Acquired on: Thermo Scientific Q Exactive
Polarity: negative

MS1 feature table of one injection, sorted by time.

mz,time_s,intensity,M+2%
329.152,223,6.8e4,-
129.103,223,5.4e4,-
143.991,224,1.8e5,-
188.905,224,6.5e4,-
129.009,224,5.4e4,-
236.105,224,2.7e5,-
356.171,224,2.5e5,-
146.061,224,1.3e5,-
220.147,224,6.3e4,-
145.042,224,5.6e4,-
181.941,224,5.3e4,-
221.154,225,1.7e5,-
241.217,225,1.4e5,-
136.015,225,3.7e4,-
96.960,226,7.1e4,-
144.100,227,1.9e5,-
264.008,227,1.9e5,-
95.010,227,4.0e4,-
293.335,227,3.8e4,-
158.083,228,7.1e4,-
92.025,228,5.7e4,-
158.037,228,5.3e4,-
157.999,229,1.6e5,-
141.046,231,4.1e4,-
143.990,232,1.3e5,-
158.123,233,4.1e5,-
135.045,236,1.5e5,-
314.130,236,3.9e4,-
214.055,237,1.0e5,-
158.125,238,3.7e5,-
144.101,238,1.1e5,-
157.998,239,3.8e5,-
143.991,239,8.0e4,-
96.960,241,8.6e4,-
143.990,243,8.1e4,-
181.077,244,3.5e5,-
157.998,244,2.2e5,-
258.921,244,1.3e5,-
221.104,244,1.2e5,-
198.954,244,1.1e5,-
96.977,244,1.0e5,-
276.931,244,8.8e4,-
205.159,244,6.3e4,-
401.088,244,5.9e4,-
222.990,244,5.2e4,-
105.979,244,5.2e4,-
146.966,246,2.8e5,-
112.985,246,1.6e5,-
155.027,246,1.4e5,-
161.108,246,5.6e4,-
159.128,246,5.2e4,-
136.026,247,4.7e4,-
239.059,249,1.9e5,-
132.082,249,1.8e5,-
297.243,249,1.4e5,-
282.073,249,6.6e4,-
167.019,249,6.4e4,-
339.927,249,6.2e4,-
163.113,249,5.0e4,-
249.051,250,4.1e5,-
203.082,250,1.8e5,-
512.268,250,1.0e5,-
98.949,250,7.0e4,-
105.046,250,6.6e4,-
313.078,250,5.8e4,-
178.014,250,5.1e4,-
235.121,250,4.9e4,-
129.102,250,4.4e4,-
183.066,251,2.3e5,-
185.154,251,2.2e5,-
165.040,251,1.5e5,-
151.040,251,1.5e5,-
223.028,251,1.1e5,-
191.107,251,7.5e4,-
331.267,251,6.5e4,-
328.109,251,5.9e4,-
232.979,251,5.7e4,-
103.040,251,5.1e4,-
145.050,251,4.2e4,-
124.984,251,3.8e4,-
80.917,253,3.6e5,-
269.212,253,2.8e5,-
179.035,253,2.1e5,-
187.051,253,1.6e5,-
181.017,253,1.3e5,-
249.088,253,1.3e5,-
391.288,253,9.7e4,-
95.010,253,8.2e4,-
209.154,253,7.8e4,-
352.213,253,6.4e4,-
94.951,253,6.2e4,-
287.104,253,6.0e4,-
226.988,253,5.4e4,-
201.103,253,5.4e4,-
213.015,253,5.3e4,-
112.999,253,4.7e4,-
144.101,253,4.6e4,-
114.019,253,4.4e4,-
120.057,253,4.3e4,-
123.045,253,4.2e4,-
209.067,253,4.1e4,-
129.009,253,3.8e4,-
91.022,253,3.7e4,-
159.056,254,3.9e5,-
78.919,254,3.7e5,-
135.945,254,2.2e5,-
147.012,254,1.9e5,-
99.009,254,1.5e5,-
108.045,254,1.4e5,-
137.986,254,1.3e5,-
108.022,254,1.3e5,-
253.144,254,1.3e5,-
191.979,254,1.1e5,-
289.102,254,1.1e5,-
196.025,254,1.1e5,-
119.947,254,1.0e5,-
205.062,254,1.0e5,-
137.940,254,8.1e4,-
113.024,254,8.0e4,-
293.016,254,7.8e4,-
241.038,254,7.7e4,-
84.009,254,7.7e4,-
168.030,254,7.2e4,-
331.093,254,6.8e4,-
213.186,254,6.8e4,-
138.056,254,5.5e4,-
129.009,254,5.3e4,-
300.114,254,4.7e4,-
100.992,254,4.6e4,-
112.077,254,4.3e4,-
221.121,254,3.9e4,-
200.093,254,3.8e4,-
329.922,254,3.7e4,-
131.037,256,3.8e5,-
115.040,256,3.5e5,-
329.152,256,3.5e5,33
118.066,256,3.3e5,-
131.069,256,3.1e5,-
92.050,256,2.8e5,-
256.019,256,2.3e5,-
116.928,256,2.0e5,-
187.054,256,1.9e5,-
92.928,256,1.8e5,-
281.041,256,1.7e5,-
330.919,256,1.5e5,-
145.053,256,1.5e5,-
94.925,256,1.3e5,-
248.033,256,1.0e5,-
131.050,256,1.0e5,-
156.066,256,9.8e4,-
173.004,256,9.1e4,-
158.028,256,9.1e4,-
160.043,256,8.6e4,-
312.908,256,8.2e4,-
145.087,256,8.1e4,-
106.041,256,8.0e4,-
152.046,256,6.7e4,-
241.181,256,5.8e4,-
185.039,256,5.6e4,-
194.046,256,4.7e4,-
227.041,256,4.6e4,-
325.184,256,4.4e4,-
269.088,256,4.4e4,-
327.181,256,4.2e4,-
183.139,256,4.1e4,-
162.019,257,3.6e5,-
165.019,257,3.5e5,-
271.228,257,2.6e5,-
349.086,257,2.4e5,-
173.072,257,2.4e5,-
165.055,257,2.4e5,-
84.020,257,2.2e5,-
299.259,257,1.9e5,-
227.028,257,1.4e5,-
167.020,257,1.3e5,-
213.149,257,1.3e5,-
107.050,257,8.7e4,-
88.004,257,8.2e4,-
122.976,257,7.7e4,-
170.082,257,7.2e4,-
227.165,257,6.9e4,-
96.970,257,6.8e4,-
112.040,257,6.6e4,-
185.082,257,6.3e4,-
180.030,257,6.1e4,-
250.072,257,6.1e4,-
178.051,257,5.3e4,-
177.030,257,5.3e4,-
173.118,257,5.2e4,-
167.046,257,5.1e4,-
159.102,257,5.1e4,-
309.171,257,4.9e4,-
191.047,257,4.8e4,-
142.051,257,4.8e4,-
153.030,257,4.5e4,-
134.025,257,4.4e4,-
328.168,257,4.3e4,-
381.192,257,4.2e4,-
159.032,257,4.2e4,-
117.046,257,3.9e4,-
255.171,259,4.1e5,-
171.102,259,3.9e5,-
218.093,259,3.0e5,-
130.087,259,2.5e5,-
149.024,259,2.2e5,-
150.056,259,1.7e5,-
161.035,259,1.5e5,-
185.118,259,1.5e5,-
233.002,259,1.4e5,-
199.134,259,1.4e5,-
141.092,259,1.4e5,-
217.042,259,1.3e5,-
167.035,259,1.2e5,-
155.108,259,1.2e5,-
788.524,259,1.1e5,-
185.035,259,1.1e5,-
189.067,259,1.1e5,-
176.035,259,1.0e5,-
81.046,259,9.9e4,-
157.087,259,9.5e4,-
255.054,259,9.0e4,-
203.046,259,8.4e4,-
163.015,259,8.4e4,-
127.076,259,7.1e4,-
201.113,259,7.0e4,-
117.054,259,6.9e4,-
125.035,259,6.8e4,-
187.097,259,6.7e4,-
71.013,259,6.2e4,-
211.134,259,6.2e4,-
192.030,259,5.9e4,-
200.129,259,5.8e4,-
187.134,259,5.5e4,-
139.015,259,5.4e4,-
278.114,259,5.0e4,-
113.061,259,4.8e4,-
175.052,259,4.7e4,-
181.025,259,4.6e4,-
311.223,259,4.2e4,-
198.113,259,4.1e4,-
189.030,259,4.0e4,-
87.045,260,4.3e5,-
164.035,260,4.1e5,-
156.030,260,3.9e5,-
267.090,260,3.6e5,-
85.029,260,3.1e5,-
279.098,260,2.9e5,-
714.508,260,2.8e5,-
98.025,260,2.3e5,-
154.051,260,2.0e5,-
184.061,260,1.8e5,-
215.015,260,1.6e5,-
134.894,260,9.8e4,-
124.040,260,9.5e4,-
140.035,260,8.9e4,-
170.046,260,8.6e4,-
94.030,260,8.2e4,-
122.025,260,7.3e4,-
217.012,260,6.4e4,-
126.019,260,5.4e4,-
186.067,260,4.6e4,-
113.036,260,4.4e4,-
137.035,260,4.3e4,-
139.076,260,4.1e4,-
165.078,262,1.9e5,-
263.115,262,1.3e5,-
137.083,262,8.2e4,-
261.034,262,7.8e4,-
146.908,262,7.0e4,-
137.024,262,6.2e4,-
357.155,262,5.5e4,-
128.035,262,4.4e4,-
297.134,263,1.2e5,-
95.010,263,1.1e5,-
894.586,266,2.8e5,13
892.606,267,3.1e5,15
184.051,267,1.8e5,-
342.080,267,4.0e4,-
866.555,269,3.2e5,-
188.905,269,5.5e4,-
279.092,269,4.5e4,-
306.103,269,4.2e4,-
864.575,270,4.4e5,29
197.093,270,4.5e4,-
229.009,270,4.1e4,-
854.592,270,4.0e4,-
154.051,272,9.5e4,-
96.009,272,8.8e4,-
233.154,272,7.0e4,-
172.061,272,5.2e4,-
281.108,272,5.2e4,-
816.532,272,4.5e4,-
187.051,273,1.4e5,-
251.097,273,7.4e4,-
158.126,273,5.7e4,-
838.560,273,3.9e4,-
844.607,275,4.3e5,10
846.586,275,2.8e5,12
86.025,275,1.8e5,-
405.906,275,1.5e5,-
168.056,275,7.7e4,-
295.087,275,7.5e4,-
181.062,276,3.7e5,-
406.426,276,1.7e5,-
488.170,276,7.3e4,-
378.130,276,7.1e4,-
156.998,276,7.0e4,-
502.155,276,5.5e4,-
77.969,276,5.2e4,-
200.056,276,5.1e4,-
378.136,276,4.2e4,-
78.967,276,4.2e4,-
137.027,276,3.8e4,-
95.980,278,3.3e5,-
96.977,278,2.3e5,-
366.161,278,1.8e5,-
405.908,278,1.4e5,-
818.592,278,1.4e5,-
406.430,278,1.2e5,-
166.983,278,1.1e5,-
78.986,278,1.0e5,-
96.985,278,7.2e4,-
130.931,278,6.1e4,-
156.001,279,1.1e5,-
146.082,280,4.9e4,-
119.035,280,4.2e4,-
95.010,282,9.8e4,-
278.000,283,7.7e4,-
174.954,283,4.7e4,-
263.052,283,4.0e4,-
154.947,285,3.5e5,-
173.957,285,7.2e4,-
232.925,285,4.6e4,-
157.024,285,4.2e4,-
100.040,285,4.2e4,-
120.016,286,1.2e5,-
94.951,286,9.9e4,-
100.985,286,4.8e4,-
196.994,288,2.5e5,-
235.953,288,2.5e5,-
258.921,288,1.1e5,-
135.031,288,5.7e4,-
194.906,294,8.6e4,-
276.931,294,8.6e4,-
222.991,294,5.8e4,-
156.991,294,5.0e4,-
194.940,294,4.4e4,-
105.989,294,4.1e4,-
124.051,295,1.7e5,-
219.175,298,2.7e5,-
221.104,298,1.1e5,-
212.068,298,8.6e4,-
336.898,298,6.4e4,-
96.960,298,4.6e4,-
159.009,300,7.4e4,-
173.091,300,6.1e4,-
300.968,300,6.0e4,-
105.038,301,1.4e5,-
72.009,301,6.5e4,-
136.991,301,5.6e4,-
209.045,303,1.8e5,-
205.062,303,1.0e5,-
156.005,303,5.1e4,-
109.041,304,2.8e5,-
176.983,306,5.7e4,-
207.089,307,4.0e4,-
136.040,309,2.1e5,-
115.004,309,4.5e4,-
221.030,309,4.1e4,-
146.025,310,3.4e5,-
166.051,310,1.0e5,-
247.120,310,9.3e4,-
242.176,310,5.6e4,-
94.951,312,8.1e4,-
134.973,312,6.9e4,-
95.010,313,7.9e4,-
149.044,313,5.6e4,-
110.025,316,1.0e5,-
147.032,316,5.6e4,-
146.966,317,1.1e5,-
147.066,317,7.2e4,-
74.962,319,6.1e4,-
121.944,319,4.5e4,-
335.125,320,2.4e5,-
119.947,320,1.3e5,-
305.114,320,6.4e4,-
286.912,320,5.0e4,-
156.018,322,3.8e4,-
210.931,323,2.4e5,-
209.934,323,5.8e4,-
224.165,323,4.2e4,-
250.981,325,1.6e5,-
327.077,325,9.2e4,-
137.986,325,7.8e4,-
252.979,325,6.8e4,-
157.998,325,6.3e4,-
346.091,325,5.9e4,-
190.037,325,5.6e4,-
150.886,325,4.7e4,-
336.128,325,4.2e4,-
